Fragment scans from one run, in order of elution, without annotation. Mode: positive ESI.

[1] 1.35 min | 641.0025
602.0164	100
640.9986	34

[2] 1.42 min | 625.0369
393.9713	2
455.9883	2
475.9937	2
477.9898	4
540.0067	11
558.0159	4
622.0288	100
623.0311	17

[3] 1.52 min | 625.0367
393.9717	2
455.9878	2
475.9939	2
477.9895	4
540.0063	11
558.0167	4
622.0288	100
623.0320	18

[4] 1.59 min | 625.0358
393.9715	3
455.9888	2
475.9946	3
477.9897	4
540.0057	12
558.0164	4
622.0287	100
623.0316	18

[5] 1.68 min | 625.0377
393.9713	2
475.9934	2
477.9903	4
540.0067	11
558.0173	4
622.0289	100
623.0322	18

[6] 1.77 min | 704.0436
518.0060	4
602.0167	11
644.0095	100
645.0153	13
685.9781	3

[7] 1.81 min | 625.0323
393.9710	2
455.9878	2
475.9946	2
477.9903	4
540.0062	12
558.0172	4
622.0287	100
623.0322	18

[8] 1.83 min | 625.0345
393.9716	2
475.9935	2
477.9895	5
540.0070	11
558.0175	4
622.0286	100
623.0315	18

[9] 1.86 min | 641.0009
582.0197	20
602.0212	100

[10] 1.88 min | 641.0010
348.4977	21
373.9684	23
602.0173	100
603.0327	21

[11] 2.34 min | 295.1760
95.0596	3
97.0789	3
101.0593	4
102.0911	3
121.0778	3
123.1159	6
126.0544	2
133.0762	8
136.0787	5
143.0951	14
145.0492	19
151.0390	100
152.0415	9
164.0690	2
177.1044	4
195.1122	38
196.1141	5
197.1295	10
202.1068	19
203.1117	3
206.1128	2
206.9956	3
221.1290	7
222.1122	15
227.1415	3
243.0177	3
245.1498	7
261.0272	3

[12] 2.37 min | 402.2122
81.0722	4
84.0832	3
102.0914	4
115.9590	9
123.1177	25
124.1223	2
133.9690	4
140.0675	3
145.0488	25
162.0770	6
202.1078	100
203.1105	10
227.0292	2
228.1210	8
247.9314	2
402.2169	12

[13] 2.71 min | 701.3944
110.0741	6
120.0811	6
157.0937	5
172.1094	5
185.0925	6
200.0897	7
209.1421	6
258.1069	6
347.1576	6
479.1607	5
644.0095	40
701.3914	100

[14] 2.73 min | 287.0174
92.0505	49
101.0221	5
108.0449	76
109.0466	9
110.0554	5
126.0892	4
130.0182	7
133.0680	5
139.0045	4
145.0505	6
156.0113	100
157.0132	7
213.9935	6
250.0133	5

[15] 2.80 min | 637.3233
180.1017	2
183.1505	2
343.1652	37
344.1737	100
345.1779	19
346.1897	2
468.2523	4
469.2577	18
470.2580	6
512.2375	12
513.2456	5
637.3246	38

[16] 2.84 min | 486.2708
80.9469	2
102.0930	10
110.0735	2
123.1166	5
137.0604	3
151.0396	6
151.0760	3
160.0858	4
168.0681	4
178.0973	20
180.0997	6
184.1046	7
184.1700	3
196.1083	100
197.1145	9
202.1088	3
341.0624	2
343.1739	4
345.1446	9
357.1035	2
359.1986	16
361.1902	24
362.1937	2
439.1108	2
474.3548	2
484.2670	5
486.2744	7

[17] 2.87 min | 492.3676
128.0709	10
147.0443	2
151.0383	4
156.1048	2
180.1024	3
222.1633	4
346.1487	2
396.3339	3
410.1942	5
474.3596	100
475.3615	35
476.3601	9
490.2678	4
492.3675	2

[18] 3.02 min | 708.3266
137.0602	3
147.0450	5
151.0390	30
152.0437	4
337.1069	2
340.1543	3
381.1499	2
396.1815	12
397.1872	5
410.1993	17
411.2040	5
439.2202	2
467.2482	6
468.2509	3
611.2755	12
612.2666	3
613.2918	100
614.2947	35
615.3002	7
706.2628	2
706.3378	2
708.3283	29

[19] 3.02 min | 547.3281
126.0912	4
151.0395	3
225.1395	5
239.1566	3
255.1507	2
271.1461	9
272.1524	32
273.1555	5
297.1614	32
298.1679	100
299.1717	23
300.1774	3
303.1706	2
420.2288	8
421.2358	5
422.2440	59
423.2473	27
424.2528	6
545.3089	8
547.3281	56

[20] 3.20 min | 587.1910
131.0491	11
137.0603	15
147.0441	8
151.0391	100
152.0421	12
175.0392	40
201.0554	5
231.0643	16
257.0823	7
259.0968	6
265.0838	5
283.0981	20
293.0818	13
294.0820	6
311.0913	11
321.0778	7
339.0872	23
340.0897	8
341.1043	7
389.1382	7
399.1221	7
417.1318	19
435.1432	6
445.1276	10
463.1375	20
464.1438	9
558.0195	6
587.1895	17

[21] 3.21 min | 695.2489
137.0592	17
151.0391	100
151.0764	3
152.0422	7
153.0512	3
163.0390	5
175.0757	5
193.0500	6
211.0612	4
259.0976	11
260.1011	2
277.0851	4
293.0804	2
297.1109	2
307.0984	3
308.1007	3
309.1136	7
337.1050	3
347.1319	3
377.1363	3
443.1409	3
471.1453	15
472.1479	5
481.1637	3
483.1783	4
484.1800	2
499.1718	5
525.1916	2

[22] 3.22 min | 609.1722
147.0419	6
151.0380	23
166.0889	8
180.1002	15
251.1254	6
251.1669	8
271.0586	5
302.1506	5
315.0532	10
339.1216	5
377.0967	7
413.0892	6
465.2256	7
607.2659	5
609.1746	100

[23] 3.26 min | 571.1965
137.0593	19
151.0392	100
152.0459	5
175.0748	5
199.0363	8
231.0655	14
233.0851	7
239.0693	7
243.1016	10
257.0816	5
269.0781	6
271.0993	7
283.0982	5
297.1128	24
321.1131	20
323.0926	6
323.1318	8
333.1139	6
335.1277	5
342.1177	6
349.1443	8
359.1272	10
389.1370	9
401.1335	6
511.1016	5
553.1866	8
555.1906	5
571.2037	6

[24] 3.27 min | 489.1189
133.1021	3
137.0611	3
147.0441	2
151.0383	18
179.1080	3
259.0965	5
261.1098	3
271.2047	3
277.0508	5
281.0490	4
291.0622	4
293.0671	3
294.0569	7
295.0615	3
321.0764	3
322.0486	13
323.0584	3
337.0694	69
338.0729	14
339.1133	3
342.1077	4
365.0653	100
366.0687	20
430.3348	4
445.2280	3
486.2587	5
487.2575	4
489.1120	4

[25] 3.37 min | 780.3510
127.1238	4
137.0598	5
147.0453	20
151.0394	23
152.0409	4
186.0774	4
208.0965	24
233.0826	5
396.1827	6
410.2077	5
609.1668	4
610.6534	4
616.3050	17
617.3036	15
622.0275	5
628.3007	9
632.3011	10
634.3121	100
635.3153	35
636.3200	11
777.2791	7
778.2883	8
780.3517	9

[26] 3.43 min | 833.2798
70.0672	2
137.0609	3
151.0395	100
152.0435	7
153.0544	24
183.1517	2
259.0974	3
274.0891	2
293.0827	4
299.0937	4
325.1048	4
339.1295	2
403.1222	2
497.1512	3
515.1700	5
539.1735	3
569.1797	2
663.2188	5
679.2115	3
681.2339	18
682.2333	10
693.2415	2
747.2543	2
815.2666	3
833.2866	3

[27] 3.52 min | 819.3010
125.0597	4
137.0598	12
138.0615	3
151.0394	69
152.0426	8
153.0546	100
154.0575	11
186.0732	2
203.0702	3
259.0968	11
293.0892	2
297.1102	4
301.1050	3
309.1144	4
311.0892	8
325.1038	4
327.0890	11
339.1196	3
351.1230	2
377.1360	5
483.1768	8
484.1789	3
501.2001	3
543.2024	4
665.2283	4
667.2502	14
668.2620	5
817.2944	5

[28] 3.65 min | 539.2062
137.0597	95
151.0394	100
163.0754	9
175.0752	45
187.0750	16
191.0706	84
192.0736	12
201.0911	18
217.0852	8
291.1018	8
303.1017	11
307.0958	21
313.0861	11
315.1021	13
317.1182	50
318.1234	15
321.1126	59
322.1158	11
333.1128	36
334.1166	9
335.1276	30
336.1319	8
345.1117	10
347.1289	45
348.1331	9
349.1437	30
359.1288	17
521.1939	10

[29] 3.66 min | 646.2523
137.0597	18
151.0754	3
175.0758	8
187.0753	17
201.0910	17
265.0859	5
277.0858	3
291.1011	4
297.1125	100
298.1158	19
299.1253	8
303.1018	5
307.0967	5
309.1125	4
317.1175	4
321.1121	15
323.1266	4
333.1128	12
335.1282	20
336.1314	5
347.1286	8
349.1427	4
457.1656	3
469.1636	3
495.1809	3
507.1804	3
521.1956	7
522.1996	3

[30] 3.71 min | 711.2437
137.0595	7
147.0453	2
151.0394	100
152.0419	10
187.0757	3
259.0938	2
297.1109	4
357.1145	2
367.1520	95
368.1559	23
369.1606	3
385.1069	6
385.1613	4
417.1346	4
481.1659	6
482.1655	2
509.1636	3
541.1852	2
544.2801	3
562.2900	4

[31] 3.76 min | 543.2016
137.0587	12
151.0393	100
151.0714	3
152.0431	13
175.0760	4
191.0719	10
192.0747	5
201.0906	3
279.0007	11
280.9962	5
281.0801	3
300.9947	3
309.0084	3
317.1168	6
318.1205	7
321.1144	3
322.1174	6
333.1074	4
335.1223	3
336.1328	5
348.1306	4
349.1442	4
350.1434	5
359.1266	8
360.1308	3
417.1318	10
418.1399	6
541.1847	7

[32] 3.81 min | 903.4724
120.0777	1
138.0556	1
147.0455	1
151.0381	3
152.0436	1
168.0660	1
186.0736	1
204.0856	2
274.0952	1
463.1425	1
517.1925	1
901.4585	2
903.4716	100

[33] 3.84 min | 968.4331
138.0550	4
147.0436	4
151.0400	4
204.0870	4
396.1832	15
397.1857	5
410.1989	2
465.2401	5
466.2408	4
613.2886	6
670.3560	3
816.3925	2
820.3856	8
821.3802	3
822.3975	100
823.3991	57
824.4035	11
825.3956	3
968.4312	18

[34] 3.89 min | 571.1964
131.0502	9
137.0600	73
138.0639	6
151.0391	100
152.0417	8
175.0386	17
199.0757	24
259.0976	6
293.0805	5
307.0952	6
311.0924	8
337.1061	10
341.1177	5
351.1282	5
362.1123	11
363.1205	6
364.1356	8
373.1457	8
388.1377	6
389.1369	8
390.1455	6
401.1383	13
432.1217	5
497.1879	9
525.1877	25
526.1949	12
569.1815	7
571.1921	14

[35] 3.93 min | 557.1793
81.0698	5
137.0589	13
151.0389	16
151.0740	4
171.1371	35
172.1383	4
313.1050	5
321.1107	6
327.0540	4
391.1141	4
413.2379	4
557.1785	100

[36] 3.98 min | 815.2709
137.0588	7
151.0390	100
152.0430	6
153.0544	65
154.0593	5
259.0966	7
293.0812	4
299.0928	6
301.1079	6
311.0905	24
312.0964	8
325.1063	6
327.0883	41
328.0862	7
339.1205	7
351.1248	5
362.1181	7
451.1371	4
497.1544	13
498.1634	8
499.1758	17
500.1771	4
539.1663	6
662.2105	6
663.2241	11
664.2195	5
665.2387	11
666.2437	10

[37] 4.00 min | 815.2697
147.0459	6
151.0390	100
152.0432	6
153.0552	62
154.0581	8
259.0939	13
297.1105	4
301.1073	8
311.0906	8
312.0900	5
327.0879	13
328.0866	4
362.1134	6
363.1180	5
497.1601	34
498.1680	17
499.1722	12
500.1695	5
510.1663	7
525.1600	5
538.1569	4
539.1753	9
540.1707	4
595.3453	6
662.2175	28
663.2203	17
664.2323	6
665.2291	4

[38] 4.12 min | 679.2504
137.0591	50
151.0389	100
151.0740	8
152.0432	9
153.0543	8
175.0757	9
203.1054	12
259.0954	17
293.0799	13
297.1111	13
307.0965	8
319.1011	11
320.0997	9
321.0984	9
323.1253	21
325.1069	28
327.1249	8
339.1219	21
340.1232	11
351.1234	14
375.1224	13
437.1921	43
438.1949	13
509.1904	11
526.2070	10
676.2269	16
677.2399	16
679.2484	11

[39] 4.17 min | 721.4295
151.0400	13
191.0790	3
217.0822	3
253.0883	6
359.1123	3
385.1562	3
405.1718	3
437.1942	100
438.1952	28
497.1937	3
586.2165	3
685.2482	5
719.2432	5

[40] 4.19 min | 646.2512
137.0598	35
175.0754	27
177.0910	9
187.0755	52
188.0775	6
201.0907	49
291.0998	10
297.1119	100
298.1160	17
299.1270	20
303.1021	12
307.0976	13
309.1145	12
317.1176	9
321.1107	30
322.1157	6
323.1254	9
333.1111	34
334.1200	12
335.1284	44
336.1304	12
347.1275	19
349.1388	9
361.1453	9
469.1644	11
495.1791	9
521.1957	21
644.0101	12

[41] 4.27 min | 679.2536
131.0491	12
137.0596	68
151.0393	100
152.0420	9
153.0539	21
159.0443	13
163.0756	16
175.0763	9
191.0708	18
259.0962	13
265.0868	9
293.0809	15
297.1121	29
307.0957	9
325.1072	24
339.1213	9
351.1224	10
362.1166	12
363.1233	17
364.1311	89
365.1352	22
375.1236	9
511.1751	8
525.1891	10
526.1977	19
527.2064	46
528.2100	12
679.2498	13

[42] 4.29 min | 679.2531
131.0493	13
137.0598	80
151.0391	100
152.0428	11
153.0543	37
159.0442	17
163.0746	11
175.0770	11
191.0703	19
259.0978	14
265.0845	10
293.0830	20
297.1115	38
325.1081	30
339.1241	18
351.1236	11
362.1159	12
363.1227	22
364.1309	70
365.1343	28
375.1231	10
401.1380	12
403.1540	10
525.1887	17
526.1968	26
527.2057	41
528.2068	25
679.2482	12

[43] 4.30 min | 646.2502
137.0600	28
151.0764	6
175.0756	18
177.0908	5
187.0757	38
188.0788	6
201.0907	45
202.0943	7
265.0860	6
297.1123	100
298.1179	19
299.1262	13
303.1034	6
307.0969	6
309.1097	6
321.1136	20
322.1163	5
323.1311	6
333.1129	27
334.1169	6
335.1268	23
336.1330	6
347.1274	19
469.1645	5
507.1855	5
521.1959	17
522.2024	5
644.0070	5

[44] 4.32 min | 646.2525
137.0595	27
175.0748	17
187.0754	53
188.0788	6
201.0902	40
202.0962	6
213.0937	6
277.0867	6
291.1006	7
297.1126	100
298.1165	21
299.1254	14
303.1037	9
307.0950	9
315.1041	5
321.1125	18
323.1307	6
333.1125	35
334.1167	6
335.1266	26
336.1311	6
347.1286	17
348.1312	5
361.1469	5
489.1734	8
490.1710	5
521.1960	17
644.0129	5

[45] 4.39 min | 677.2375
131.0486	13
137.0595	53
151.0392	89
153.0550	21
159.0441	15
163.0759	18
191.0691	14
259.1002	16
297.1097	17
313.1053	18
325.1086	14
350.1626	26
362.1159	84
363.1214	36
364.1281	27
369.1121	13
370.1176	12
401.1398	56
402.1450	22
493.1657	30
494.1691	13
507.1799	26
510.1621	14
522.1711	16
523.1747	36
524.1819	75
525.1904	100
526.1953	35

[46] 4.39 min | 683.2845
137.0597	9
138.0643	3
151.0389	8
151.0772	3
152.0410	3
159.0413	15
160.0437	3
175.1134	15
203.1075	3
207.1382	20
208.1406	4
253.0986	3
311.1246	5
339.1222	5
350.1647	92
350.6646	34
351.1608	25
352.1646	22
353.1722	100
354.1107	3
354.1762	24
369.1379	12
370.1339	5
387.1494	29
388.1544	7
405.1578	4
475.1764	7
681.3415	5

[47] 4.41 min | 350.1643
123.0434	8
133.0649	35
137.0597	100
138.0633	13
147.0800	5
147.1177	6
147.9828	10
159.0408	8
160.9921	39
163.0056	5
165.9923	7
175.1115	44
176.1160	8
179.0027	24
194.0771	8
197.0130	19
203.0826	20
207.1376	9
215.0238	5
248.0737	8
262.0526	6
266.0841	8
283.0320	5
284.0936	8
298.0518	20
316.0620	19
317.0612	5
334.0685	5

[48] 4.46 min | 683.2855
137.0601	27
151.0401	32
151.0754	79
152.0784	6
165.0950	11
167.0715	4
173.0596	5
189.0894	10
203.1077	62
204.1100	8
205.0858	20
233.0806	81
234.0843	13
279.1040	8
281.1183	10
284.1048	4
297.1115	6
298.1200	6
311.1279	83
312.1339	18
313.1446	11
327.1581	49
328.1612	8
329.1398	16
339.1241	7
353.1027	5
357.1336	100
358.1360	25

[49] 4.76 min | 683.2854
135.0422	9
137.0605	20
151.0391	13
151.0747	5
152.0469	6
159.1128	5
165.0900	10
173.0906	6
175.1131	10
189.1276	8
191.1089	6
205.0845	5
233.0837	7
265.0845	8
293.0816	5
311.1656	11
313.1021	8
321.0753	100
322.0808	41
353.1019	65
354.1090	12

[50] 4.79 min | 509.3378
126.0914	3
131.0487	6
137.0595	11
143.0839	5
151.0399	4
151.0748	9
152.0403	4
153.0565	5
163.0764	3
203.1037	8
204.1084	4
221.1148	3
328.1942	10
333.1455	4
384.2534	100
385.2580	30
509.3365	12

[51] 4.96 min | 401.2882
115.9616	31
116.9726	5
117.9598	30
119.9555	13
126.9623	6
131.9793	6
133.9710	8
145.0992	4
159.9691	4
331.9604	7
347.9951	5
355.9547	4
373.9596	5
397.9634	5
401.2861	100
